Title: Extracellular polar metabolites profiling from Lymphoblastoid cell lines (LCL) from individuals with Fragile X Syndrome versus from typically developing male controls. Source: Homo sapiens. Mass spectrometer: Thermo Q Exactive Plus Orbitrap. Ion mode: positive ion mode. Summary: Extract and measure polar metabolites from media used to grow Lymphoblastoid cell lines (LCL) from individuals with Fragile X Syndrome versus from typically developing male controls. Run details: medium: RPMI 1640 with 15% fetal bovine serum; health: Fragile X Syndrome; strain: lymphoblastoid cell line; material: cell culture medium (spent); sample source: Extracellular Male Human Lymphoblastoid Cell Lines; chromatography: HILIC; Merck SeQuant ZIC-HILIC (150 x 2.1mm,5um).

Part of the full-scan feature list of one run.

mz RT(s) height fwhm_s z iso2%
335.049 505 4.5e5 13 - -
74.097 507 1.1e7 7 - -
133.061 507 9.8e6 16 1 -
113.107 507 6.0e6 169 1 -
87.092 507 8.7e5 69 - -
88.076 508 6.6e6 24 - -
87.056 508 1.6e6 16 - -
116.034 508 6.3e5 16 - -
155.043 510 1.3e6 13 - -
178.058 510 6.4e5 20 - -
111.092 511 1.9e6 36 - -
250.051 511 7.0e5 41 - -
98.097 511 6.3e5 148 - -
115.123 512 2.9e6 46 - -
177.025 512 1.1e6 10 - -
96.081 515 1.6e6 33 - -
249.095 518 1.4e6 13 1 -
72.081 520 2.3e6 19 - -
86.060 520 9.2e5 14 - -
87.044 520 4.1e5 14 - -
227.114 521 1.5e7 11 1 -
96.081 521 1.6e6 22 - -
104.071 521 1.3e6 11 1 -
192.024 521 1.2e6 19 - -
210.087 521 6.4e5 13 1 -
156.077 523 2.5e7 47 1 -
110.071 523 8.5e6 20 1 -
88.076 523 6.8e6 22 - -
175.071 523 2.5e6 11 1 -
84.045 524 1.8e7 9 1 -
242.077 524 3.7e6 10 1 -
106.050 524 5.1e5 14 - -
317.083 525 6.5e5 14 1 15
148.060 527 7.0e7 13 1 1
84.045 527 2.1e7 13 1 -
102.055 527 6.4e6 13 1 -
149.064 527 4.2e6 13 1 -
365.105 527 7.4e5 29 1 -
351.033 527 5.3e5 13 - -
170.042 527 4.1e5 14 - -
74.097 528 1.1e7 22 - -
118.061 528 8.7e6 10 1 -
199.044 530 1.4e6 13 1 -
159.076 533 9.1e6 13 1 1
176.103 533 7.5e6 13 1 1
113.071 533 1.0e6 13 1 -
198.085 534 4.4e6 14 1 -
184.073 534 4.4e6 13 1 -
214.059 534 5.2e5 14 - -
74.097 535 1.1e7 12 - -
88.076 535 6.6e6 35 - -
134.045 535 1.7e6 12 1 -
70.066 535 6.4e5 114 - -
162.076 535 6.3e5 12 - -
164.074 538 8.4e5 12 - -
178.009 538 5.8e5 13 - -
96.081 541 1.5e6 10 - -
74.097 547 1.1e7 7 1 -
115.123 547 2.6e6 10 - -
111.092 547 1.9e6 10 - -
276.119 549 4.7e5 13 1 -
74.097 554 1.1e7 6 - -
115.123 554 2.4e6 112 - -
123.040 554 1.1e6 178 1 -
104.107 556 1.6e6 10 - -
74.097 560 1.1e7 6 - -
263.013 563 5.2e6 9 1 8
110.071 563 3.4e6 15 - -
284.995 563 8.1e5 13 1 11
278.987 563 6.1e5 9 - -
285.020 563 6.0e5 13 1 10
241.031 565 1.7e7 12 1 9
90.092 570 5.0e5 19 - -
104.107 573 1.8e7 7 - -
74.097 573 1.2e7 7 1 -
305.098 573 1.1e6 10 1 -
118.086 573 9.0e5 25 - -
461.918 576 4.4e5 16 - -
438.842 578 5.1e5 16 - -
74.097 579 1.3e7 6 - -
148.060 579 7.6e5 19 - -
90.092 579 5.2e5 13 - -
104.107 580 5.4e7 4 - -
114.092 582 9.1e5 261 - -
218.125 586 7.2e5 13 - -
104.107 588 1.5e8 6 - -
96.081 589 1.2e6 7 - -
131.118 592 4.1e5 23 - -
74.097 595 1.2e7 29 - -
105.104 595 9.1e5 22 - -
104.107 596 2.3e8 10 1 -
96.081 596 1.3e6 9 - -
171.149 599 2.6e6 350 - -
105.113 601 5.3e5 23 - -
104.111 602 1.4e6 12 - -
104.112 602 5.7e5 12 - -
104.107 605 1.7e8 9 - -
156.077 606 1.6e6 46 - -
337.171 608 4.8e5 14 1 -
142.948 609 6.1e5 59 - -
